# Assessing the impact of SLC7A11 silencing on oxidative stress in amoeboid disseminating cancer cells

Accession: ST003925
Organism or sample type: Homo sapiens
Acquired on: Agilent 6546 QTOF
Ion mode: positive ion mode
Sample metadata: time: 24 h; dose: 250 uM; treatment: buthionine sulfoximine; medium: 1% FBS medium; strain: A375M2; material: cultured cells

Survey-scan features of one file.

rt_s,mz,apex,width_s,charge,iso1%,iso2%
731,389.211,7.9e3,6,-,-,-
731,129.069,7.3e3,5,-,-,-
731,263.137,6.9e3,5,-,-,-
731,131.048,6.0e3,4,-,-,-
731,329.083,5.6e3,4,-,-,-
732,505.041,9.6e3,4,-,-,-
732,117.056,9.5e3,4,-,-,-
735,185.113,7.6e3,4,-,-,-
737,257.134,8.0e3,10,-,-,-
738,433.236,9.0e3,4,-,-,-
738,374.914,4.1e3,17,-,-,-
739,328.330,6.8e3,6,-,-,-
740,647.332,5.6e3,4,-,-,-
743,477.263,6.6e3,4,-,-,-
746,214.926,9.7e3,29,-,-,-
746,377.215,7.1e3,4,-,-,-
746,992.746,5.4e3,11,-,-,-
746,343.169,5.3e3,6,-,-,-
746,824.711,4.3e3,9,-,-,-
747,916.620,4.6e3,7,-,-,-
747,1012.566,4.5e3,9,-,-,-
747,934.992,4.2e3,7,-,-,-
748,521.289,5.9e3,4,-,-,-
748,200.928,4.6e3,30,-,-,-
749,482.267,1.0e4,5,-,-,-
750,926.001,6.2e3,9,-,-,-
750,1003.159,5.9e3,5,-,-,-
750,1104.537,4.6e3,12,-,-,-
750,1083.092,4.3e3,10,-,-,-
751,944.308,6.2e3,10,-,-,-
751,196.916,6.1e3,45,-,-,-
751,925.921,6.1e3,9,-,-,-
751,1003.334,5.9e3,7,-,-,-
751,1023.081,5.5e3,8,-,-,-
751,1094.084,5.1e3,6,-,-,-
751,992.577,5.0e3,12,-,-,-
752,176.142,1.5e4,4,-,-,-
752,322.177,1.2e4,4,-,-,-
752,1003.078,6.5e3,9,-,-,-
752,926.075,6.0e3,11,-,-,-
